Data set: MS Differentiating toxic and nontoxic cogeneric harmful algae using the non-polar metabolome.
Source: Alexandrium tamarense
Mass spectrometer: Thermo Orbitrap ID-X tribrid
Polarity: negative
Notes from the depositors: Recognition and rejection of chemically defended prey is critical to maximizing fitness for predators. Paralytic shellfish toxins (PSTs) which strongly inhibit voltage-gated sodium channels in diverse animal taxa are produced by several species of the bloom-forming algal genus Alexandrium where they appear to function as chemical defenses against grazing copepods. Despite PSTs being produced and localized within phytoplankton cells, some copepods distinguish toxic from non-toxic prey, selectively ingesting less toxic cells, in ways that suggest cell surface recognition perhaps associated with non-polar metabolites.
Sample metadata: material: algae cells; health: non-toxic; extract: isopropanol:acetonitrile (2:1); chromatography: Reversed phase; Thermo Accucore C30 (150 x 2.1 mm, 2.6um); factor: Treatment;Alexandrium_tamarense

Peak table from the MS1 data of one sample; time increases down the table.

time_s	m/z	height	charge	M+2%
373	611.564	1.8e5	-	-
373	1086.539	1.7e5	-	-
373	1121.698	1.6e5	-	-
373	1045.700	1.5e5	-	-
373	173.435	3.9e5	-	-
373	1055.561	2.4e5	1	-
373	934.687	1.9e5	-	-
373	1956.154	1.7e5	-	-
373	1099.551	1.6e5	-	-
373	1010.562	1.6e5	-	-
373	1002.475	1.5e5	-	-
373	1259.750	1.3e5	1	-
373	1111.565	1.2e5	-	-
373	1003.465	1.1e5	-	-
373	994.124	1.1e5	-	-
373	1850.911	1.0e5	-	-
373	1021.804	1.0e5	-	-
374	997.584	5.9e5	-	-
374	1147.547	3.3e5	1	38
374	1097.731	3.3e5	1	27
374	927.550	2.1e5	1	-
374	1162.565	1.6e5	-	-
374	1207.585	1.5e5	-	-
374	1225.575	1.2e5	-	-
374	300.992	1.2e5	-	-
374	479.014	1.0e5	-	-
374	1066.578	1.0e5	-	-
374	408.991	9.7e4	-	-
374	1123.555	2.5e5	-	-
374	1108.588	1.4e5	-	-
374	1902.093	1.2e5	1	-
374	1265.672	1.1e5	-	-
375	1266.793	6.4e5	1	32
375	933.683	2.3e5	-	-
375	1437.307	1.8e5	1	-
375	1143.571	1.5e5	-	-
375	1057.613	1.4e5	-	-
375	1302.795	1.1e5	-	-
375	158.975	6.1e5	-	-
375	1321.330	3.0e5	-	-
375	949.495	2.9e5	1	25
375	1436.309	1.3e5	-	-
375	995.486	1.2e5	-	-
375	1044.601	1.1e5	-	-
375	401.005	1.1e5	-	-
376	1047.682	5.0e5	1	17
376	1322.330	4.3e5	1	82
376	1322.750	1.3e5	-	-
376	996.677	2.8e5	1	-
376	695.547	1.8e5	-	-
377	1954.064	3.2e5	1	-
378	692.340	2.6e5	-	-
378	320.998	9.6e4	-	-
378	1971.060	1.4e5	1	82
378	1824.001	1.1e5	1	-
379	827.514	1.8e5	-	-
379	1026.470	1.1e5	-	-
379	977.462	3.1e5	1	70
379	1117.463	2.9e5	1	43
379	758.547	2.5e5	-	-
379	828.517	1.6e5	-	-
379	1120.464	1.5e5	-	-
379	1656.030	9.9e4	1	75
379	1025.698	9.8e4	-	-
380	1945.978	4.9e5	1	-
380	992.488	3.0e5	1	-
381	995.576	4.7e5	1	16
381	757.543	4.6e5	-	-
381	825.531	2.9e5	1	-
381	1025.467	1.2e5	-	-
381	1123.714	5.2e5	1	29
381	1481.895	2.5e5	1	48
381	1381.863	1.8e5	1	44
381	756.547	1.3e5	-	-
382	1970.059	1.1e5	-	-
382	824.535	1.0e5	-	-
382	226.995	9.9e4	-	-
382	1644.103	1.1e5	-	-
383	1215.734	1.3e5	1	-
384	1147.546	2.0e5	1	-
384	1123.554	1.8e5	1	-
384	1031.439	2.9e5	1	97
384	1072.720	1.9e5	-	-
384	1645.110	9.7e4	1	-
385	1028.560	6.5e5	1	24
385	1348.766	2.2e5	1	-
385	173.435	2.2e5	-	-
385	1143.571	1.5e5	1	-
385	1259.749	1.3e5	-	-
385	1108.588	1.2e5	1	-
385	1111.566	1.2e5	1	-
385	1069.531	1.1e5	1	-
385	1066.577	1.9e5	1	-
385	1114.816	1.9e5	1	-
385	1161.561	1.1e5	-	-
386	1316.808	4.1e5	1	43
386	1071.715	2.8e5	-	-
386	1141.687	2.1e5	1	-
386	815.625	1.8e5	1	-
386	833.652	1.5e5	-	-
386	1994.160	1.1e5	1	-
386	1954.149	1.0e5	-	-
386	1361.962	3.1e5	1	60
386	724.503	2.4e5	-	-
386	173.436	1.9e5	-	-
386	1260.752	1.5e5	-	-
386	1085.536	1.3e5	1	-
387	1407.879	5.5e5	1	37
387	1579.082	1.5e5	-	-
387	170.833	1.3e5	-	-
387	1055.561	1.2e5	1	-
387	1307.847	5.2e5	1	27
387	1210.005	2.9e5	1	-
387	1044.600	1.6e5	-	-
388	1025.586	5.1e5	1	34
388	927.469	5.0e5	1	31
388	975.682	2.7e5	1	-
388	1242.794	2.2e5	1	-
388	1607.098	1.8e5	-	-
388	1581.082	1.8e5	-	-
388	1045.603	1.7e5	-	-
388	159.975	1.3e5	-	-
388	1174.620	1.1e5	1	-
388	583.038	1.0e5	-	-
389	656.515	5.7e5	-	-
389	719.532	4.5e5	1	-
389	1236.021	3.4e5	1	48
389	1169.919	2.6e5	1	46
389	1041.581	1.6e5	1	-
389	1733.145	1.5e5	-	-
389	1115.703	1.5e5	1	-
389	597.054	1.2e5	-	-
389	1149.545	1.2e5	-	-
389	440.998	1.0e5	-	-
389	1151.537	1.0e5	-	-
389	1263.021	9.9e4	-	-
389	719.583	4.7e5	1	-
389	293.176	3.9e5	1	-
389	543.504	2.9e5	-	-
389	869.688	1.4e5	-	-
389	391.001	1.3e5	-	-
389	709.562	1.3e5	1	-
390	751.515	6.1e5	1	-
390	1028.605	3.3e5	1	-
390	1262.037	3.1e5	1	49
390	755.539	2.9e5	1	29
390	248.961	2.4e5	-	-
390	1288.036	1.9e5	1	35
390	710.594	1.8e5	1	-
390	977.640	1.8e5	1	-
390	750.519	1.7e5	-	-
390	1381.863	1.4e5	1	-
390	743.677	1.4e5	-	-
390	990.604	1.3e5	-	-
390	1261.038	9.9e4	-	-
390	765.568	5.2e5	1	19
390	639.520	3.6e5	1	-
390	1062.065	3.0e5	1	-
390	830.621	2.7e5	1	-
390	1073.731	2.1e5	-	-
390	723.578	1.8e5	1	-
390	1274.102	1.6e5	-	-
390	745.599	1.6e5	1	-
390	944.614	1.5e5	1	-
390	713.557	1.2e5	-	-
390	593.082	1.0e5	-	-
390	405.071	9.7e4	-	-
390	545.501	9.6e4	-	-
391	809.575	6.1e5	1	13
391	1039.602	5.3e5	1	26
391	775.646	3.2e5	1	-
391	955.544	2.6e5	1	-
391	612.557	2.6e5	-	-
391	1085.644	2.6e5	1	43
391	953.529	2.3e5	1	-
391	715.573	2.1e5	1	-
391	596.562	2.0e5	1	-
391	667.509	1.8e5	1	-
391	808.578	1.7e5	-	-
391	174.956	1.3e5	-	-
391	419.032	1.3e5	-	-
391	813.480	1.3e5	-	-
391	447.027	1.1e5	-	-
391	877.608	5.8e5	1	12
391	1331.847	2.1e5	1	-
391	621.518	2.1e5	-	-
391	1481.894	1.6e5	1	-
391	192.989	1.3e5	-	-
391	283.001	1.1e5	-	-
391	465.018	1.0e5	-	-
392	299.099	5.4e5	1	-
392	623.573	5.0e5	1	-
392	961.638	4.6e5	1	22
392	1084.729	3.2e5	1	21
392	907.602	2.7e5	1	-
392	345.104	2.6e5	-	-
392	675.666	2.5e5	1	-
392	709.543	1.5e5	-	-
392	960.641	1.5e5	-	-
392	259.002	1.2e5	-	-
